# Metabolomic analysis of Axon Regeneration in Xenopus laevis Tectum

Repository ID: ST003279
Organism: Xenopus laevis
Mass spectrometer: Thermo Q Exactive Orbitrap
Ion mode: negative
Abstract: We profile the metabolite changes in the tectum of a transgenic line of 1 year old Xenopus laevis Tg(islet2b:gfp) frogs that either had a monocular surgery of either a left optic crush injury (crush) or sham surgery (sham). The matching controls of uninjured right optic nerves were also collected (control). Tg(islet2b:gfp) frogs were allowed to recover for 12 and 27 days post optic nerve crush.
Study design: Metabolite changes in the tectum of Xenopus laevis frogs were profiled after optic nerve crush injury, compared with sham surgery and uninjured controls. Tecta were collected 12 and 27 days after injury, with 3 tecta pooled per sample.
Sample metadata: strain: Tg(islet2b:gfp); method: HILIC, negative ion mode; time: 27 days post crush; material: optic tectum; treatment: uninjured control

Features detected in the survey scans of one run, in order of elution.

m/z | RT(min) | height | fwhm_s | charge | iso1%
87.727 | 5.32 | 2.6e4 | 7 | - | -
87.730 | 5.32 | 2.6e4 | 4 | - | -
168.989 | 5.32 | 2.6e4 | 5 | - | -
128.932 | 5.32 | 2.4e4 | 5 | - | -
386.075 | 5.32 | 2.4e4 | 7 | - | -
117.018 | 5.32 | 2.3e4 | 5 | - | -
103.014 | 5.32 | 2.3e4 | 6 | - | -
311.169 | 5.32 | 2.3e4 | 6 | - | -
293.007 | 5.32 | 2.1e4 | 6 | - | -
233.931 | 5.32 | 2.0e4 | 5 | - | -
391.190 | 5.32 | 2.0e4 | 3 | - | -
172.057 | 5.32 | 1.8e4 | 14 | - | -
96.959 | 5.32 | 1.8e4 | 4 | - | -
328.128 | 5.32 | 1.7e4 | 8 | - | -
345.184 | 5.32 | 1.7e4 | 15 | - | -
418.082 | 5.32 | 1.7e4 | 6 | - | -
284.081 | 5.32 | 1.6e4 | 6 | - | -
298.097 | 5.32 | 1.5e4 | 7 | - | -
180.989 | 5.32 | 1.4e4 | 8 | - | -
257.919 | 5.32 | 1.3e4 | 5 | - | -
265.148 | 5.32 | 1.3e4 | 5 | - | -
115.014 | 5.32 | 1.2e4 | 9 | - | -
118.004 | 5.32 | 1.2e4 | 5 | - | -
277.131 | 5.32 | 1.2e4 | 6 | - | -
172.109 | 5.32 | 1.1e4 | 8 | - | -
300.097 | 5.32 | 1.1e4 | 7 | - | -
227.894 | 5.32 | 1.0e4 | 6 | - | -
161.071 | 5.32 | 9.5e3 | 7 | - | -
172.867 | 5.33 | 8.4e4 | 8 | - | -
789.546 | 5.37 | 1.3e4 | 7 | - | -
197.812 | 5.39 | 2.3e4 | 7 | - | -
197.814 | 5.39 | 1.5e4 | 4 | - | -
172.082 | 5.40 | 2.6e4 | 7 | - | -
115.920 | 5.42 | 2.5e5 | 3 | - | -
145.923 | 5.42 | 8.3e4 | 3 | - | -
317.831 | 5.42 | 8.0e3 | 6 | - | -
171.860 | 5.46 | 2.5e5 | 3 | - | -
307.991 | 5.46 | 2.4e5 | 3 | - | -
131.915 | 5.46 | 2.2e5 | 3 | - | -
102.956 | 5.46 | 2.1e5 | 4 | - | -
181.889 | 5.46 | 2.0e5 | 3 | - | -
152.886 | 5.46 | 1.8e5 | 4 | - | -
165.837 | 5.46 | 1.7e5 | 4 | - | -
265.852 | 5.46 | 1.7e5 | 3 | - | -
163.840 | 5.46 | 1.7e5 | 4 | - | -
158.846 | 5.46 | 1.5e5 | 4 | - | -
118.923 | 5.46 | 1.4e5 | 3 | - | -
154.868 | 5.46 | 1.4e5 | 5 | - | -
114.933 | 5.46 | 1.3e5 | 4 | - | -
113.925 | 5.46 | 1.3e5 | 3 | - | -
180.973 | 5.46 | 1.3e5 | 5 | - | -
167.836 | 5.46 | 1.2e5 | 4 | - | -
213.880 | 5.46 | 1.2e5 | 5 | - | -
157.862 | 5.46 | 1.2e5 | 3 | - | -
92.927 | 5.46 | 1.1e5 | 4 | - | -
118.930 | 5.46 | 1.1e5 | 4 | - | -
163.897 | 5.46 | 1.1e5 | 4 | 1 | 12
158.939 | 5.46 | 1.1e5 | 3 | - | -
145.931 | 5.46 | 1.1e5 | 3 | - | -
138.889 | 5.46 | 1.0e5 | 3 | - | -
145.926 | 5.46 | 1.0e5 | 5 | 1 | 12
223.850 | 5.46 | 1.0e5 | 3 | - | -
133.923 | 5.46 | 9.9e4 | 5 | - | -
267.848 | 5.46 | 9.8e4 | 4 | - | -
190.921 | 5.46 | 9.8e4 | 3 | - | -
156.865 | 5.46 | 9.6e4 | 5 | - | -
159.845 | 5.46 | 9.6e4 | 6 | - | -
250.112 | 5.46 | 9.5e4 | 4 | 1 | 11
148.007 | 5.46 | 8.9e4 | 4 | - | -
169.833 | 5.46 | 8.9e4 | 4 | - | -
100.932 | 5.46 | 8.9e4 | 5 | - | -
177.844 | 5.46 | 8.4e4 | 3 | - | -
309.988 | 5.46 | 8.3e4 | 3 | - | -
146.927 | 5.46 | 8.2e4 | 5 | - | -
104.953 | 5.46 | 8.2e4 | 4 | - | -
170.944 | 5.46 | 8.1e4 | 4 | - | -
117.918 | 5.46 | 7.8e4 | 4 | - | -
101.940 | 5.46 | 7.7e4 | 3 | - | -
173.926 | 5.46 | 7.7e4 | 4 | - | -
253.827 | 5.46 | 7.6e4 | 7 | - | -
180.892 | 5.46 | 7.5e4 | 3 | - | -
318.019 | 5.46 | 7.5e4 | 5 | - | -
166.833 | 5.46 | 7.2e4 | 4 | - | -
258.819 | 5.46 | 7.2e4 | 7 | 1 | 20
118.926 | 5.46 | 7.0e4 | 4 | - | -
236.096 | 5.46 | 6.7e4 | 13 | 1 | 19
151.874 | 5.46 | 6.7e4 | 5 | - | -
117.935 | 5.46 | 6.7e4 | 5 | - | -
231.932 | 5.46 | 6.6e4 | 4 | - | -
94.924 | 5.46 | 6.4e4 | 6 | - | -
256.822 | 5.46 | 6.2e4 | 7 | - | -
144.977 | 5.46 | 6.1e4 | 4 | - | -
219.845 | 5.46 | 6.0e4 | 4 | - | -
172.842 | 5.46 | 5.8e4 | 5 | - | -
261.814 | 5.46 | 5.6e4 | 3 | - | -
297.870 | 5.46 | 5.3e4 | 4 | - | -
151.889 | 5.46 | 5.3e4 | 4 | - | -
299.867 | 5.46 | 5.3e4 | 6 | - | -
108.901 | 5.46 | 5.3e4 | 4 | - | -
174.839 | 5.46 | 5.0e4 | 7 | - | -
